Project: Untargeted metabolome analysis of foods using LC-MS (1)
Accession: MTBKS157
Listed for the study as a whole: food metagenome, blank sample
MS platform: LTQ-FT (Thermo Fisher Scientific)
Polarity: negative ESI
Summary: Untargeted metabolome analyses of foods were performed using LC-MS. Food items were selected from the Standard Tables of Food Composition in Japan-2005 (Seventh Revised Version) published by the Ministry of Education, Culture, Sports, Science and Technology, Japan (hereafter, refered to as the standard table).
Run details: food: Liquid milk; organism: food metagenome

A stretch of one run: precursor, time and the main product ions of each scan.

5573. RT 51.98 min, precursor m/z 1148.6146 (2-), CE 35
<pre>
(575.692 1000)
(736.319 484)
(1131.757 219)
(1878.826 342)
(1883.351 218)
(1884.366 519)
(1901.612 382)
</pre>

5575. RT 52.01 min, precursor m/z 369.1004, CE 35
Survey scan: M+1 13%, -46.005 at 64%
<pre>
(323.068 1000)
(325.140 48)
(333.211 47)
(351.255 170)
</pre>

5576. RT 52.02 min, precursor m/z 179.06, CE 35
<pre>
(71.073 79)
(77.945 91)
(89.008 545)
(106.877 295)
(108.941 135)
(113.068 165)
(120.889 44)
(132.961 153)
(134.985 1000)
(136.094 77)
(137.120 162)
(143.008 508)
(150.048 47)
(161.082 386)
</pre>

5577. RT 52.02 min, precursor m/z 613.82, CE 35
<pre>
(324.331 302)
(389.108 447)
(416.102 1000)
(464.051 667)
(495.359 609)
(497.368 274)
(517.567 273)
(523.022 459)
(533.428 319)
(551.096 514)
(555.184 417)
(575.479 278)
(578.456 486)
(583.158 553)
</pre>

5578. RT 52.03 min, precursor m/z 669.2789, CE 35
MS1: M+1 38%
<pre>
(241.205 116)
(433.405 46)
(483.754 89)
(489.467 1000)
(522.927 43)
(571.159 49)
(573.482 53)
(607.392 69)
(633.329 91)
(650.632 143)
(659.724 103)
</pre>

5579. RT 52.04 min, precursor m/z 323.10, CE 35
<pre>
(129.013 119)
(161.160 257)
(210.978 244)
(232.814 254)
(236.877 302)
(243.143 383)
(263.241 127)
(274.834 166)
(277.170 667)
(279.047 333)
(285.211 183)
(287.304 420)
(305.217 1000)
(313.833 166)
</pre>

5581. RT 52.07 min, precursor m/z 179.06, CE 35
<pre>
(94.891 62)
(97.080 199)
(100.985 63)
(108.853 57)
(112.985 53)
(118.848 145)
(134.920 1000)
(142.951 509)
(151.045 334)
(154.914 42)
(160.932 759)
(164.037 167)
</pre>

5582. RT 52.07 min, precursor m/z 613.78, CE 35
<pre>
(214.801 216)
(329.062 212)
(390.167 168)
(504.121 390)
(511.104 479)
(553.082 159)
(555.919 350)
(566.466 274)
(567.173 906)
(570.050 168)
(576.502 277)
(577.217 230)
(591.306 175)
(595.263 1000)
</pre>

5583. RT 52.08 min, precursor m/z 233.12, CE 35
<pre>
(215.156 1000)
</pre>

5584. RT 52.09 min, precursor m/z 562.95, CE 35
<pre>
(232.859 497)
(423.353 692)
(439.020 434)
(443.451 735)
(463.179 925)
(482.403 500)
(490.080 503)
(497.931 422)
(504.712 507)
(517.429 862)
(526.189 530)
(526.949 475)
(544.021 680)
(544.904 1000)
</pre>

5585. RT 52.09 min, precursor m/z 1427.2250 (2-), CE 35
<pre>
(1408.738 902)
(1912.926 294)
(1941.192 469)
(1996.114 237)
(1998.139 1000)
</pre>

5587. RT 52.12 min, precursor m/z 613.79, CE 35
<pre>
(311.093 194)
(424.777 412)
(506.308 406)
(526.551 357)
(529.762 1000)
(542.973 252)
(567.669 637)
(568.489 374)
(575.015 789)
(577.283 156)
(593.268 297)
(595.093 809)
(596.925 416)
(612.000 230)
</pre>

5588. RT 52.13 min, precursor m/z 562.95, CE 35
<pre>
(345.191 337)
(347.307 216)
(355.194 232)
(425.150 193)
(467.291 236)
(509.379 439)
(516.140 428)
(517.185 115)
(519.203 1000)
(520.710 201)
(527.271 208)
(534.914 227)
(535.631 245)
(544.957 661)
</pre>

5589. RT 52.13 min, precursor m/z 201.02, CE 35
<pre>
(79.879 366)
(80.872 325)
(121.035 1000)
(139.140 73)
(140.819 62)
(156.950 100)
(183.144 240)
(185.097 124)
</pre>

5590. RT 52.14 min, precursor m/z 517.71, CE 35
<pre>
(222.778 159)
(271.283 257)
(344.737 230)
(415.391 360)
(425.227 135)
(461.070 648)
(471.158 437)
(471.975 271)
(472.679 234)
(482.141 1000)
(499.173 746)
(500.129 128)
(502.441 189)
(509.818 257)
</pre>

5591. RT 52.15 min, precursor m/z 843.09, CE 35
<pre>
(387.331 119)
(587.397 108)
(663.315 235)
(754.732 391)
(778.756 149)
(819.451 571)
(824.078 1000)
(825.186 426)
</pre>

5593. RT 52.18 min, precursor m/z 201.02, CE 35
<pre>
(79.872 239)
(120.981 1000)
(139.062 237)
(156.941 107)
(183.121 103)
(185.135 74)
</pre>

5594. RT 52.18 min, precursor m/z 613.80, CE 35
<pre>
(329.369 990)
(381.154 317)
(389.445 244)
(447.275 650)
(516.284 340)
(525.004 312)
(526.214 271)
(542.029 481)
(552.440 1000)
(568.196 279)
(577.443 578)
(594.895 450)
(595.970 975)
(596.835 435)
</pre>

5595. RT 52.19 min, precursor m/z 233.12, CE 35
<pre>
(215.101 1000)
</pre>

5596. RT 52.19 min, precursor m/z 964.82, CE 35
<pre>
(879.250 208)
(920.433 1000)
</pre>

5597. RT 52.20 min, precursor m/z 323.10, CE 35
<pre>
(108.026 80)
(160.998 417)
(175.086 189)
(203.058 100)
(233.133 412)
(243.174 1000)
(244.063 81)
(262.858 209)
(277.001 715)
(279.149 231)
(284.285 107)
(286.849 413)
(293.245 82)
(305.113 910)
</pre>

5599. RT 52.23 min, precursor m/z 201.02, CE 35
<pre>
(80.898 155)
(121.030 1000)
(139.178 98)
(156.896 67)
(183.095 164)
</pre>

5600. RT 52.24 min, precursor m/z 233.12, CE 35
<pre>
(215.085 1000)
</pre>

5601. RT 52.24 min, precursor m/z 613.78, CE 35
<pre>
(286.956 164)
(294.914 245)
(402.911 128)
(508.965 126)
(517.433 115)
(518.364 219)
(553.154 285)
(567.351 1000)
(568.215 136)
(569.652 209)
(575.321 113)
(595.284 438)
(596.240 253)
(604.495 181)
</pre>

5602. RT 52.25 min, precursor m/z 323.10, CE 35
<pre>
(143.117 348)
(161.052 490)
(202.899 232)
(221.032 228)
(233.024 418)
(235.068 169)
(243.142 903)
(277.216 362)
(279.119 387)
(279.933 209)
(284.946 182)
(287.023 203)
(295.737 197)
(305.164 1000)
</pre>

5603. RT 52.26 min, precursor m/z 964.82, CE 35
<pre>
(677.181 862)
(787.475 1000)
(905.774 476)
(924.730 296)
</pre>

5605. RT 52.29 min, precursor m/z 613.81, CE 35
<pre>
(326.280 105)
(398.184 148)
(423.502 119)
(432.833 101)
(473.495 254)
(530.304 244)
(545.158 117)
(568.361 287)
(570.498 1000)
(572.750 221)
(578.782 180)
(583.672 532)
(596.728 155)
(599.185 196)
</pre>

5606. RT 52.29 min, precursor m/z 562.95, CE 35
<pre>
(283.078 334)
(331.130 218)
(335.888 214)
(419.360 301)
(474.384 249)
(500.114 271)
(516.139 414)
(517.517 1000)
(518.448 259)
(519.901 178)
(526.455 231)
(527.335 228)
(539.955 318)
(545.065 562)
</pre>

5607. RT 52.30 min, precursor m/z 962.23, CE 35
<pre>
(623.009 424)
(900.546 1000)
(953.760 776)
</pre>

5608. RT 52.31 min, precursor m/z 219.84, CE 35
<pre>
(79.895 74)
(100.052 50)
(121.087 45)
(138.017 44)
(160.966 140)
(175.047 1000)
(176.830 199)
(183.014 41)
(183.820 68)
(184.797 44)
(190.067 87)
(191.154 71)
</pre>

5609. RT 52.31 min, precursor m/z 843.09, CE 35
<pre>
(692.369 290)
(813.253 868)
(821.654 1000)
(823.972 130)
(824.966 390)
</pre>

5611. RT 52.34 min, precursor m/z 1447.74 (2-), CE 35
<pre>
(1403.188 587)
(1425.122 1000)
</pre>

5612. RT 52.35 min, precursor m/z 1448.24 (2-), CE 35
<pre>
(1403.525 385)
(1425.451 1000)
</pre>

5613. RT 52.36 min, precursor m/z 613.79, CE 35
<pre>
(297.363 533)
(376.985 208)
(414.949 359)
(511.866 480)
(516.546 219)
(518.403 333)
(537.187 491)
(539.033 1000)
(567.010 536)
(572.833 590)
(575.230 271)
(586.767 253)
(595.850 980)
(596.667 273)
</pre>

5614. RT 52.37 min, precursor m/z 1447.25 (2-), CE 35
<pre>
(667.952 41)
(997.208 160)
(1198.438 114)
(1334.692 62)
(1401.052 99)
(1403.463 142)
(1425.472 1000)
(1449.022 78)
(1806.576 57)
(1976.435 65)
(1983.441 57)
(1993.596 52)
</pre>

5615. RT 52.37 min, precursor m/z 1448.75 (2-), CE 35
<pre>
(1403.896 387)
(1425.909 1000)
</pre>

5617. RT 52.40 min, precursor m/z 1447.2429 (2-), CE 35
<pre>
(1403.207 439)
(1425.138 1000)
</pre>

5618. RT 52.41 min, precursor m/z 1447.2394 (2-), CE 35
<pre>
(1403.541 423)
(1425.493 1000)
</pre>

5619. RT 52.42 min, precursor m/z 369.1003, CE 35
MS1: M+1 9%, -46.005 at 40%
<pre>
(323.115 1000)
(351.247 75)
</pre>

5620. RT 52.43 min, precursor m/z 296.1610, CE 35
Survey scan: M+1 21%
<pre>
(169.108 154)
(183.119 788)
(183.996 313)
(223.958 177)
(236.070 440)
(250.151 297)
(250.997 263)
(251.916 141)
(259.092 137)
(260.213 568)
(269.243 140)
(277.803 1000)
(278.902 513)
(282.218 140)
</pre>

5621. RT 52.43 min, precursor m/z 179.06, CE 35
<pre>
(94.912 68)
(101.103 46)
(119.081 61)
(121.014 92)
(122.868 153)
(134.944 334)
(143.037 272)
(149.020 52)
(151.039 102)
(161.037 1000)
</pre>

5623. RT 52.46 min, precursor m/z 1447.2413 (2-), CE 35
<pre>
(1402.976 44)
(1403.577 345)
(1425.483 1000)
</pre>

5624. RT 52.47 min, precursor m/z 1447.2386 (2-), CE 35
<pre>
(1403.253 408)
(1425.120 1000)
</pre>

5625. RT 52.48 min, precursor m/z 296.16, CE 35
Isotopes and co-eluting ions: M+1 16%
<pre>
(154.934 135)
(177.917 136)
(180.172 111)
(191.031 225)
(209.998 243)
(235.960 318)
(236.820 204)
(252.156 175)
(252.949 450)
(254.907 148)
(258.151 195)
(260.078 1000)
(278.150 242)
(279.170 109)
</pre>

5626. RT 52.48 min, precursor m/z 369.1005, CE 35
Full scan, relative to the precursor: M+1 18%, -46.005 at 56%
<pre>
(323.162 1000)
(325.079 41)
(351.192 160)
</pre>

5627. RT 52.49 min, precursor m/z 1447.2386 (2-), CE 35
<pre>
(1315.928 82)
(1388.847 50)
(1425.078 189)
(1994.743 1000)
</pre>

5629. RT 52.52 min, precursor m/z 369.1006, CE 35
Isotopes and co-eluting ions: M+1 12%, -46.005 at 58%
<pre>
(323.107 1000)
(351.103 169)
</pre>

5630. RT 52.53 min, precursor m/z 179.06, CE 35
<pre>
(84.936 62)
(88.889 554)
(100.980 69)
(118.924 579)
(120.987 171)
(130.867 129)
(135.011 542)
(142.869 1000)
(151.010 249)
(161.012 743)
(163.108 50)
(164.120 96)
</pre>

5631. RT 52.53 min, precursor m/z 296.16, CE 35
<pre>
(128.107 128)
(164.895 115)
(182.872 454)
(232.288 211)
(234.054 246)
(249.864 357)
(252.119 269)
(254.144 647)
(258.077 203)
(260.033 794)
(260.913 527)
(278.238 1000)
(279.196 347)
(282.145 306)
</pre>

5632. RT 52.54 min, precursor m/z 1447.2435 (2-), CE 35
<pre>
(1221.470 376)
(1413.674 425)
(1838.227 854)
(1944.971 621)
(1978.147 1000)
(1993.997 132)
</pre>

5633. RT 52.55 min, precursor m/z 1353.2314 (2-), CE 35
<pre>
(1999.530 1000)
</pre>

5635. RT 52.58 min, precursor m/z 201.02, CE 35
<pre>
(120.947 1000)
(139.057 92)
(155.203 70)
(183.084 198)
</pre>

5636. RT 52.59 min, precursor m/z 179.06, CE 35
<pre>
(70.968 257)
(86.892 258)
(88.970 446)
(108.876 69)
(113.002 138)
(122.833 106)
(125.158 95)
(133.995 126)
(135.023 1000)
(142.954 919)
(149.076 132)
(149.921 86)
(151.122 194)
(160.945 564)
</pre>

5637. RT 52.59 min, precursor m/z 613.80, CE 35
<pre>
(279.908 585)
(295.324 533)
(358.226 289)
(478.404 721)
(517.371 1000)
(542.095 677)
(568.940 705)
(569.661 397)
(577.885 702)
(578.976 452)
(586.029 270)
(594.397 411)
(595.079 556)
(595.768 390)
</pre>

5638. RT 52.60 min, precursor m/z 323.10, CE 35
<pre>
(94.901 68)
(142.893 98)
(161.008 150)
(200.123 52)
(233.043 99)
(243.150 1000)
(245.199 54)
(277.095 204)
(278.956 108)
(287.108 148)
(293.155 60)
(305.052 249)
</pre>

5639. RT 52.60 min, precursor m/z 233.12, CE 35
<pre>
(215.066 1000)
</pre>

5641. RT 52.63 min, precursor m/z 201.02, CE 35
<pre>
(80.889 202)
(108.091 60)
(121.026 1000)
(139.122 96)
(157.044 197)
(183.041 134)
(184.973 80)
</pre>

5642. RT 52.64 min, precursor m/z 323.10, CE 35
<pre>
(112.870 112)
(125.152 48)
(160.900 170)
(195.216 68)
(199.915 81)
(202.894 80)
(210.982 50)
(233.203 46)
(235.055 79)
(243.121 1000)
(277.005 237)
(278.959 75)
(287.134 53)
(305.113 120)
</pre>

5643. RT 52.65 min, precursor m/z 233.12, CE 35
<pre>
(215.142 1000)
</pre>

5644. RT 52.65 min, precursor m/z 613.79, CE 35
<pre>
(268.997 116)
(333.345 131)
(396.137 139)
(413.028 118)
(456.131 741)
(458.525 157)
(497.505 275)
(538.168 178)
(568.065 173)
(569.018 143)
(578.938 171)
(595.255 1000)
(596.130 611)
(599.168 138)
</pre>
